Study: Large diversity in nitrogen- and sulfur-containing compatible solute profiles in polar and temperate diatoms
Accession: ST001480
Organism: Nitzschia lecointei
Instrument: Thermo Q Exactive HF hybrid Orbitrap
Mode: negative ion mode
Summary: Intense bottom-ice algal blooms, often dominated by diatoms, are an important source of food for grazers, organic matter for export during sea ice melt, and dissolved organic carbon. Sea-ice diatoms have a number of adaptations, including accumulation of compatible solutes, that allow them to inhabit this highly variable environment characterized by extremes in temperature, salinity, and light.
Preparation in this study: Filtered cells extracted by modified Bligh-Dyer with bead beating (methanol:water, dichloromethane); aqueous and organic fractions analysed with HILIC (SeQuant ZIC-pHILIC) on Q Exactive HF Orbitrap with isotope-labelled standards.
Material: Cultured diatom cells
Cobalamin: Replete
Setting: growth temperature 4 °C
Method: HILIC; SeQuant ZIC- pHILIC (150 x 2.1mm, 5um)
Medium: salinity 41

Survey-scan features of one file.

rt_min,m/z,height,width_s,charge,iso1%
8.92,61.017,2.4e5,10,-,-
8.94,121.040,1.4e5,10,-,-
8.94,60.979,1.2e5,38,-,-
8.94,172.062,1.1e5,15,-,-
8.94,108.936,1.0e5,9,-,-
8.94,200.094,8.8e4,7,-,-
8.96,89.023,1.1e5,13,-,-
8.96,148.863,9.3e4,16,-,-
8.99,115.039,1.1e5,37,-,-
9.02,60.869,3.8e5,6,-,-
9.05,119.024,7.7e4,4,-,-
9.05,117.018,6.8e4,20,-,-
9.05,185.083,6.6e4,5,-,-
9.06,130.040,3.5e5,7,-,-
9.06,171.067,3.4e5,7,-,-
9.06,148.051,3.4e5,6,-,-
9.06,107.043,2.9e5,7,-,-
9.06,107.024,2.3e5,4,-,-
9.06,147.067,2.1e5,35,-,-
9.06,186.078,1.9e5,5,-,-
9.06,93.008,1.9e5,18,-,-
9.06,108.019,1.5e5,17,-,-
9.06,162.067,1.4e5,16,-,-
9.06,137.035,9.9e4,24,-,-
9.06,99.019,9.2e4,31,-,-
9.06,149.046,8.9e4,4,-,-
9.06,266.900,8.8e4,11,-,-
9.11,180.859,1.9e5,72,-,-
9.11,116.071,1.8e5,14,-,-
9.11,177.859,1.4e5,60,-,-
9.11,178.859,1.3e5,18,-,-
9.11,174.860,1.2e5,35,-,-
9.11,111.019,1.2e5,19,-,-
9.11,96.008,1.0e5,46,-,-
9.11,182.861,6.7e4,6,-,-
9.11,143.107,5.8e4,13,-,-
9.16,209.024,1.3e5,24,-,-
9.16,88.003,8.0e4,19,-,-
9.17,131.035,5.2e5,11,-,-
9.17,130.040,4.7e5,4,-,-
9.17,120.056,4.0e5,11,-,-
9.17,157.051,3.5e5,10,-,-
9.17,118.040,3.2e5,11,-,-
9.17,90.009,3.0e5,5,-,-
9.17,89.013,1.8e5,8,-,-
9.17,144.056,1.6e5,19,-,-
9.17,173.046,1.4e5,9,-,-
9.17,196.065,1.3e5,14,-,-
9.17,61.027,1.2e5,29,-,-
9.17,149.046,1.1e5,10,-,-
9.19,439.053,1.4e5,61,-,-
9.19,212.948,7.1e4,4,-,-
9.19,96.056,5.2e4,10,-,-
9.20,87.044,8.2e4,21,-,-
9.22,148.952,9.9e4,9,-,-
9.22,61.010,7.6e4,6,-,-
9.22,228.926,5.4e4,4,-,-
9.25,60.869,2.5e5,8,-,-
9.25,61.036,9.1e4,14,-,-
9.25,96.984,8.8e4,35,-,-
9.25,138.019,7.9e4,14,-,-
9.26,198.078,1.3e5,13,-,-
9.31,152.986,1.9e5,19,-,-
9.31,248.054,1.5e5,39,-,-
9.31,130.956,8.4e4,4,-,-
9.31,99.925,6.4e4,13,-,-
9.32,60.983,4.4e5,16,-,-
9.34,154.965,2.8e5,17,-,-
9.35,96.975,3.3e5,29,-,-
9.35,155.499,2.4e5,23,-,-
9.35,154.505,2.4e5,36,-,-
9.35,81.952,1.5e5,22,-,-
9.35,268.902,8.7e4,6,-,-
9.35,258.976,8.7e4,22,-,-
9.35,155.143,8.4e4,17,-,-
9.35,109.941,6.0e4,23,-,-
9.37,439.071,1.8e5,74,-,-
9.37,159.001,1.5e5,41,-,-
9.37,138.986,1.1e5,23,-,-
9.37,154.859,9.4e4,9,-,-
9.37,95.983,8.7e4,28,-,-
9.38,60.983,3.4e5,12,-,-
9.38,68.013,3.1e5,4,-,-
9.38,65.997,2.2e5,23,-,-
9.38,108.019,1.5e5,12,-,-
9.38,116.024,1.5e5,7,-,-
9.38,173.081,1.4e5,13,-,-
9.38,177.078,1.3e5,14,-,-
9.38,288.909,9.2e4,9,-,-
9.38,121.040,8.5e4,21,-,-
9.40,227.093,9.6e4,13,-,-
9.40,61.005,8.5e4,14,-,-
9.40,256.060,7.0e4,13,-,-
9.41,112.985,2.7e5,77,-,-
9.41,115.003,2.0e5,25,-,-
9.41,313.007,1.7e5,8,-,-
9.41,227.541,1.5e5,16,-,-
9.41,191.056,1.0e5,11,-,-
9.41,213.073,9.6e4,18,-,-
9.41,103.998,9.6e4,18,-,-
9.41,174.860,9.5e4,21,-,-
9.41,212.948,8.9e4,17,-,-
9.43,152.995,3.6e5,14,-,-
9.43,127.076,1.1e5,13,-,-
9.43,312.015,8.5e4,19,-,-
9.43,217.108,8.5e4,10,-,-
9.43,314.184,5.9e4,14,-,-
9.44,96.921,2.6e5,26,-,-
9.44,97.972,1.4e5,16,-,-
9.44,158.008,1.1e5,12,-,-
9.44,96.984,1.0e5,7,-,-
9.44,179.860,8.5e4,9,-,-
9.46,115.058,1.9e5,14,-,-
9.46,130.956,9.5e4,31,-,-
9.46,61.005,7.4e4,8,-,-
9.46,68.995,7.3e4,27,-,-
9.46,252.942,4.9e4,18,-,-
9.47,165.019,2.1e5,20,-,-
9.49,173.056,1.1e5,9,-,-
9.50,131.035,3.8e5,4,-,-
9.50,171.067,3.4e5,17,-,-
9.50,163.062,2.8e5,4,-,-
9.50,188.093,2.3e5,13,-,-
9.50,198.078,1.4e5,10,-,-
9.50,168.836,1.2e5,16,-,-
9.50,189.078,1.1e5,13,-,-
9.50,61.017,9.4e4,6,-,-
9.50,123.055,8.9e4,13,-,-
9.50,169.098,7.9e4,11,-,-
9.52,182.012,3.2e5,10,-,-
9.52,209.934,1.7e5,19,-,-
9.52,150.031,7.7e4,17,-,-
9.52,164.035,7.4e4,12,-,-
9.52,60.967,5.5e4,8,-,-
9.52,149.008,5.0e4,9,-,-
9.52,88.039,4.7e4,14,-,-
9.52,284.268,4.3e4,13,-,-
9.53,144.869,6.6e5,25,-,-
9.53,210.931,5.1e5,20,-,-
9.53,60.983,2.7e5,9,-,-
9.53,148.863,2.3e5,23,-,-
9.53,137.046,4.8e4,8,-,-
9.53,74.961,4.1e4,13,-,-
9.55,61.002,1.3e5,16,-,-
9.55,171.012,1.2e5,26,-,-
9.55,102.055,5.4e4,16,-,-
9.55,132.953,3.4e4,9,-,-
9.56,60.983,2.8e5,9,-,-
9.56,193.013,1.9e5,8,-,-
9.56,114.030,1.6e5,8,-,-
9.56,60.869,1.6e5,6,-,-
9.56,97.003,7.9e4,12,-,-
9.56,99.969,6.9e4,6,-,-
9.56,195.010,6.7e4,9,-,-
9.56,233.155,5.0e4,19,-,-
9.56,87.019,2.8e4,7,-,-
9.58,146.866,7.0e5,23,-,-
9.58,135.944,6.0e5,161,-,-
9.58,172.957,2.1e5,18,-,-
9.58,146.072,9.0e4,7,-,-
9.58,268.902,5.8e4,6,-,-
9.58,200.094,4.8e4,13,-,-
9.58,217.030,4.8e4,11,-,-
9.58,100.039,4.6e4,9,-,-
9.58,242.104,4.2e4,10,-,-
9.59,105.018,3.1e5,16,-,-
9.59,128.891,2.5e5,27,1,15
9.59,330.920,8.8e4,15,-,-
9.59,312.909,7.2e4,20,-,-
9.59,152.871,6.2e4,17,-,-
9.59,100.003,5.0e4,20,-,-
9.59,143.107,4.6e4,15,-,-
9.59,314.906,3.7e4,9,-,-
9.59,113.023,3.7e4,15,-,-
9.59,215.074,2.7e4,9,-,-
9.61,164.839,6.1e5,4,-,-
9.61,187.097,4.8e5,14,-,-
9.61,346.872,3.2e5,7,-,-
9.61,348.870,2.2e5,7,-,-
9.61,166.834,1.8e5,5,-,-
9.61,257.939,1.4e5,4,-,-
9.61,198.954,1.2e5,27,-,-
9.61,138.859,1.2e5,4,-,-
9.61,168.832,1.1e5,5,-,-
9.61,154.947,1.0e5,24,-,-
9.61,172.062,9.3e4,6,-,-
9.61,176.858,9.2e4,11,-,-
9.61,178.858,9.1e4,25,-,-
9.61,172.028,8.3e4,7,-,-
9.61,161.083,7.2e4,4,-,-
9.61,182.861,5.9e4,21,-,-
9.61,173.828,4.8e4,11,-,-
9.61,108.056,4.7e4,6,-,-
9.61,97.040,4.2e4,6,-,-
9.61,239.106,3.6e4,9,-,-
9.61,177.041,3.4e4,7,-,-
9.61,199.062,3.4e4,8,-,-
9.62,65.013,2.3e5,7,-,-
9.62,128.900,1.3e5,45,-,-
9.62,215.033,1.2e5,16,-,-
9.62,93.008,1.2e5,6,-,-
9.62,108.901,7.6e4,37,-,-
9.62,202.073,7.5e4,10,-,-
9.62,121.040,7.4e4,10,-,-
9.62,162.067,7.4e4,10,-,-
9.62,216.089,6.2e4,6,-,-
9.62,138.066,5.9e4,6,-,-
9.62,152.046,4.8e4,10,-,-
9.62,228.089,4.8e4,7,-,-
9.62,96.056,4.6e4,7,-,-
9.62,108.039,4.6e4,9,-,-
9.62,195.044,4.3e4,10,-,-
9.62,111.055,4.2e4,8,-,-
9.62,158.047,4.2e4,10,-,-
9.62,107.037,4.1e4,8,-,-
9.62,164.046,4.1e4,8,-,-
9.62,72.008,3.7e4,9,-,-
9.62,201.078,3.2e4,9,-,-
9.62,151.062,3.1e4,8,-,-
9.62,207.978,2.5e4,7,-,-
9.64,179.034,1.2e5,15,-,-
9.64,111.019,9.2e4,11,-,-
9.64,154.868,5.3e4,13,-,-
9.64,234.922,3.6e4,7,-,-
9.65,258.921,5.5e4,17,-,-
9.65,223.074,4.0e4,10,-,-
9.65,357.835,3.4e4,5,-,-
9.65,127.942,2.7e4,6,-,-
9.67,89.969,1.7e5,17,-,-
9.67,149.045,1.5e5,12,-,-
9.67,123.948,8.1e4,17,-,-
9.67,110.898,5.7e4,19,-,-
9.67,330.482,4.2e4,6,-,-
9.67,255.172,3.7e4,9,-,-
9.67,74.024,3.5e4,8,-,-
9.69,99.925,7.6e4,29,-,-
9.69,188.101,5.6e4,9,-,-
9.69,529.155,4.5e4,7,-,-
9.70,74.939,3.1e5,35,-,-
9.70,60.869,1.3e5,6,-,-
9.70,108.919,4.7e4,13,-,-
9.70,60.973,4.2e4,7,-,-
9.72,195.976,1.8e5,17,-,-
9.72,197.973,1.1e5,15,-,-
9.72,226.039,7.2e4,12,-,-
9.72,216.099,5.3e4,14,-,-
9.72,160.842,2.2e4,4,-,-
9.73,140.975,2.3e5,18,-,-
9.73,193.979,1.4e5,17,-,-
9.73,106.922,4.0e4,21,-,-
9.73,250.977,3.8e4,7,-,-
9.73,210.059,2.9e4,5,-,-
9.73,299.986,2.7e4,4,-,-
9.75,142.972,2.3e5,20,-,-
9.75,87.971,2.2e5,22,-,-
9.75,216.043,1.6e5,12,-,-
9.75,125.945,7.2e4,17,-,-
9.75,205.083,2.5e4,5,-,-
9.76,155.016,4.0e5,5,-,-
9.78,181.069,1.1e5,15,-,-
9.78,144.969,8.7e4,21,-,-
9.78,301.983,5.6e4,14,-,-
9.79,381.141,9.6e4,13,-,-
9.79,215.012,5.0e4,13,-,-
9.81,65.013,2.8e5,6,-,-
9.81,108.019,1.2e5,6,-,-
9.82,136.990,1.0e5,10,-,-
9.82,81.952,7.6e4,11,-,-
9.82,211.001,7.4e4,9,-,-
9.82,259.130,5.4e4,7,-,-
9.82,152.001,5.3e4,6,-,-
9.84,126.903,2.0e5,43,-,-
9.84,245.115,9.7e4,15,-,-
9.84,168.077,5.9e4,11,-,-
9.85,155.017,6.5e5,6,-,-
9.85,184.007,3.3e5,83,-,-
9.85,155.014,2.6e5,10,-,-
9.87,60.869,2.5e5,6,-,-
9.87,154.511,1.4e5,11,-,-
9.87,287.912,7.6e4,7,-,-
9.87,233.924,5.1e4,10,-,-
9.88,168.009,2.4e5,15,-,-
9.88,213.973,1.5e5,12,-,-
9.88,263.919,9.2e4,9,-,-
9.88,145.061,8.4e4,10,-,-
9.88,183.067,7.8e4,7,-,-
9.90,232.925,3.0e5,25,-,-
9.90,443.823,1.1e5,13,-,-
9.90,131.023,5.9e4,6,-,-
9.91,211.976,4.0e5,12,-,-
9.91,224.972,2.3e5,15,-,-
9.91,288.909,1.5e5,8,-,-
9.91,153.526,1.3e5,12,-,-
9.91,443.805,9.4e4,9,-,-
9.91,114.901,8.5e4,7,-,-
9.91,226.969,7.0e4,10,-,-
9.93,136.051,4.2e5,4,-,-
9.93,210.931,4.1e5,8,-,-
9.93,159.067,3.6e5,4,-,-
9.93,286.912,3.3e5,8,-,-
9.93,168.012,3.2e5,11,-,-
9.93,187.108,2.9e5,6,-,-
9.93,147.067,2.9e5,4,-,-
9.93,103.003,2.0e5,16,-,-
9.93,172.062,1.8e5,8,-,-
9.93,184.062,1.4e5,8,-,-
9.93,187.062,1.2e5,5,-,-
9.93,201.078,8.2e4,8,-,-
9.93,195.008,7.8e4,11,-,-
9.93,191.991,7.1e4,10,-,-
9.93,389.556,5.8e4,10,-,-
9.94,335.034,6.0e5,8,-,-
9.94,92.024,4.6e5,12,-,-
9.94,65.013,4.1e5,5,-,-
9.94,157.051,3.6e5,10,-,-
9.94,122.035,2.9e5,5,-,-
9.94,331.026,2.7e5,9,-,-
9.94,61.017,1.9e5,5,-,-
9.94,645.085,1.8e5,4,-,-
9.94,189.994,1.8e5,11,-,-
9.94,242.115,1.8e5,6,-,-
9.94,632.090,1.6e5,4,-,-
9.94,162.842,1.2e5,8,-,-
9.94,242.104,9.8e4,7,-,-
9.94,97.040,8.7e4,10,-,-
9.94,144.029,7.0e4,8,-,-
9.96,163.024,6.7e5,16,-,-
9.96,239.004,3.6e5,5,-,-
9.96,194.996,2.1e5,4,-,-
9.96,490.060,1.9e5,10,-,-
9.96,172.830,1.8e5,5,-,-
9.96,137.891,1.5e5,13,-,-
9.96,72.992,1.3e5,11,-,-
9.96,298.886,8.0e4,5,-,-
9.97,344.021,3.8e5,10,-,-
9.97,170.833,3.0e5,6,-,-
9.97,99.008,2.5e5,9,-,-
9.97,168.836,1.9e5,6,-,-
9.97,383.047,1.6e5,4,-,-
9.97,203.093,1.4e5,13,-,-
9.97,282.121,9.9e4,4,-,-
9.99,169.833,6.4e5,4,-,-
9.99,167.836,4.6e5,6,-,-
9.99,171.831,2.6e5,4,-,-
9.99,87.008,2.5e5,79,-,-
9.99,132.899,1.7e5,11,-,-
10.00,148.952,9.8e4,9,-,-
10.02,61.115,4.9e5,13,-,-
10.02,60.869,4.7e5,10,-,-
10.02,357.016,2.6e5,7,-,-
10.02,456.079,1.1e5,4,-,-
10.03,271.068,3.9e5,8,-,-
10.03,61.004,2.7e5,29,-,-
10.03,129.091,1.3e5,19,-,-
10.03,222.970,1.3e5,9,-,-
10.03,171.012,1.0e5,13,-,-
10.03,150.030,9.8e4,14,-,-
10.03,103.998,9.5e4,12,-,-
10.03,94.029,9.5e4,9,-,-
10.05,469.075,2.8e5,8,-,-
10.05,346.872,1.7e5,9,-,-
10.05,278.057,1.6e5,5,-,-
10.05,348.870,1.0e5,7,-,-
10.06,279.053,6.8e5,9,-,-
10.06,188.995,4.4e5,7,-,-
10.06,64.000,1.3e5,10,-,-
10.06,313.024,1.2e5,9,-,-
10.06,157.011,1.2e5,5,-,-
10.08,148.051,3.9e5,19,-,-
10.08,190.073,1.4e5,24,-,-
10.08,239.106,8.4e4,9,-,-
10.09,118.040,6.3e5,4,-,-
10.09,121.051,6.0e5,8,-,-
10.09,130.040,5.3e5,4,-,-
10.09,131.035,5.0e5,13,-,-
10.09,157.051,4.4e5,13,-,-
10.09,133.051,3.8e5,18,-,-
10.09,60.957,2.6e5,16,-,-
10.09,146.071,2.2e5,15,-,-
10.09,198.078,2.1e5,21,-,-
10.09,164.082,1.2e5,13,-,-
10.09,141.001,1.1e5,10,-,-
10.09,201.078,9.1e4,5,-,-
10.11,60.983,7.0e5,9,-,-
10.11,115.075,1.9e5,22,-,-
10.11,112.998,1.7e5,22,-,-
10.11,116.934,1.5e5,42,-,-
10.11,60.967,1.4e5,6,-,-
10.11,133.040,1.1e5,7,-,-
10.11,185.083,1.0e5,10,-,-
10.12,61.027,2.9e5,13,-,-
10.12,60.978,2.6e5,11,-,-
10.12,73.028,2.0e5,34,-,-
10.12,87.044,1.7e5,15,-,-
10.14,125.035,1.7e5,23,-,-
10.14,160.051,1.4e5,13,-,-
10.14,134.071,1.2e5,11,-,-
10.14,152.046,1.1e5,11,-,-
10.15,150.066,3.2e5,19,-,-
10.17,95.975,4.8e5,14,-,-
